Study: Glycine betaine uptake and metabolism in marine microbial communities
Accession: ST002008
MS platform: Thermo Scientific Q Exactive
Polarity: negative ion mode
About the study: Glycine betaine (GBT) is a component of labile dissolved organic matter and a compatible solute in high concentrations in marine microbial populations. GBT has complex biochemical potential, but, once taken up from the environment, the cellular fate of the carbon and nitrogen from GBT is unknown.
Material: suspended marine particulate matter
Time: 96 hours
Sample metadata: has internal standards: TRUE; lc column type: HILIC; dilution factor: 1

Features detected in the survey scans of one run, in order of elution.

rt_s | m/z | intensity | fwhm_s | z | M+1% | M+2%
237 | 181.050 | 1.6e5 | 14 | - | - | -
237 | 157.012 | 1.4e5 | 7 | - | - | -
237 | 294.904 | 1.7e5 | 58 | - | - | -
237 | 281.248 | 1.3e5 | 10 | - | - | -
237 | 154.087 | 1.1e5 | 5 | - | - | -
238 | 60.980 | 4.1e5 | 7 | - | - | -
238 | 186.006 | 2.6e5 | 19 | - | - | -
240 | 162.959 | 3.1e5 | 76 | - | - | -
240 | 166.957 | 1.5e5 | 17 | - | - | -
241 | 213.012 | 7.3e5 | 47 | - | - | -
241 | 188.939 | 2.8e5 | 43 | - | - | -
241 | 214.081 | 2.0e5 | 27 | - | - | -
242 | 336.328 | 1.1e5 | 8 | - | - | -
244 | 88.003 | 1.3e5 | 9 | - | - | -
244 | 102.055 | 9.0e4 | 6 | - | - | -
245 | 101.023 | 9.3e4 | 7 | - | - | -
247 | 121.051 | 5.9e5 | 7 | - | - | -
247 | 120.056 | 5.9e5 | 10 | - | - | -
247 | 157.051 | 4.0e5 | 5 | - | - | -
247 | 147.067 | 3.1e5 | 19 | - | - | -
247 | 99.019 | 2.2e5 | 13 | - | - | -
247 | 173.082 | 1.8e5 | 8 | - | - | -
247 | 161.083 | 1.6e5 | 8 | - | - | -
247 | 198.078 | 1.4e5 | 8 | - | - | -
247 | 61.010 | 1.3e5 | 9 | - | - | -
248 | 68.013 | 2.1e5 | 14 | - | - | -
248 | 96.008 | 1.2e5 | 6 | - | - | -
249 | 136.051 | 3.1e5 | 8 | - | - | -
249 | 162.066 | 2.1e5 | 14 | - | - | -
249 | 122.035 | 1.9e5 | 10 | - | - | -
250 | 294.904 | 1.3e5 | 15 | - | - | -
252 | 61.036 | 3.5e5 | 42 | - | - | -
252 | 280.983 | 1.3e5 | 13 | - | - | -
252 | 118.926 | 1.1e5 | 10 | - | - | -
253 | 61.027 | 3.0e5 | 35 | - | - | -
253 | 311.169 | 1.4e5 | 20 | - | - | -
254 | 60.870 | 8.2e5 | 5 | - | - | -
254 | 103.039 | 1.6e5 | 25 | - | - | -
254 | 61.017 | 5.2e5 | 7 | - | - | -
254 | 213.513 | 2.5e5 | 28 | - | - | -
254 | 344.979 | 1.1e5 | 11 | - | - | -
255 | 145.051 | 8.1e5 | 3 | - | - | -
255 | 65.013 | 6.8e5 | 4 | - | - | -
255 | 123.055 | 5.6e5 | 4 | - | - | -
255 | 120.056 | 5.6e5 | 5 | - | - | -
255 | 136.051 | 4.9e5 | 5 | - | - | -
255 | 133.051 | 4.5e5 | 5 | - | - | -
255 | 186.078 | 4.4e5 | 8 | - | - | -
255 | 110.035 | 4.2e5 | 5 | - | - | -
255 | 111.055 | 4.2e5 | 5 | - | - | -
255 | 130.040 | 4.0e5 | 6 | - | - | -
255 | 157.051 | 3.9e5 | 4 | - | - | -
255 | 171.067 | 3.8e5 | 5 | - | - | -
255 | 148.051 | 3.7e5 | 4 | - | - | -
255 | 118.040 | 3.5e5 | 8 | - | - | -
255 | 159.067 | 3.3e5 | 4 | - | - | -
255 | 95.024 | 2.6e5 | 6 | - | - | -
255 | 138.066 | 2.6e5 | 6 | - | - | -
255 | 99.019 | 2.0e5 | 6 | - | - | -
255 | 111.019 | 2.0e5 | 16 | - | - | -
255 | 122.024 | 1.5e5 | 18 | - | - | -
255 | 227.201 | 1.3e5 | 6 | - | - | -
256 | 121.051 | 4.9e5 | 4 | - | - | -
256 | 105.045 | 4.8e5 | 5 | - | - | -
256 | 163.062 | 3.3e5 | 7 | - | - | -
256 | 87.008 | 1.9e5 | 33 | - | - | -
256 | 116.029 | 1.7e5 | 11 | - | - | -
256 | 137.940 | 1.4e5 | 25 | - | - | -
258 | 60.980 | 7.1e5 | 9 | - | - | -
258 | 226.830 | 2.3e5 | 10 | - | - | -
258 | 122.966 | 1.9e5 | 75 | - | - | -
259 | 318.737 | 2.8e5 | 13 | - | - | -
259 | 239.140 | 1.7e5 | 9 | - | - | -
259 | 143.070 | 1.4e5 | 8 | - | - | -
260 | 188.905 | 2.7e5 | 8 | - | - | -
261 | 60.870 | 7.2e5 | 9 | - | - | -
261 | 60.973 | 1.5e5 | 7 | - | - | -
261 | 325.185 | 1.2e5 | 8 | - | - | -
261 | 336.328 | 1.2e5 | 10 | - | - | -
262 | 316.739 | 6.7e5 | 11 | - | - | -
262 | 443.644 | 2.2e5 | 11 | - | - | -
262 | 102.055 | 1.1e5 | 15 | - | - | -
263 | 71.013 | 1.7e5 | 9 | - | - | -
264 | 154.087 | 1.3e5 | 26 | - | - | -
265 | 115.039 | 3.9e5 | 35 | - | - | -
266 | 211.882 | 2.0e5 | 10 | - | - | -
266 | 224.803 | 9.3e4 | 7 | - | - | -
267 | 215.837 | 2.3e5 | 16 | - | - | -
267 | 61.037 | 1.9e5 | 16 | - | - | -
267 | 96.008 | 1.1e5 | 8 | - | - | -
270 | 209.949 | 3.3e5 | 8 | - | - | -
271 | 61.991 | 2.5e5 | 9 | - | - | -
271 | 161.913 | 1.8e5 | 20 | - | - | -
272 | 120.056 | 7.5e5 | 17 | - | - | -
272 | 133.051 | 7.0e5 | 12 | - | - | -
272 | 186.078 | 6.7e5 | 14 | - | - | -
272 | 131.035 | 6.0e5 | 25 | - | - | -
272 | 157.051 | 5.5e5 | 9 | - | - | -
272 | 198.078 | 3.3e5 | 14 | - | - | -
272 | 189.077 | 3.0e5 | 19 | - | - | -
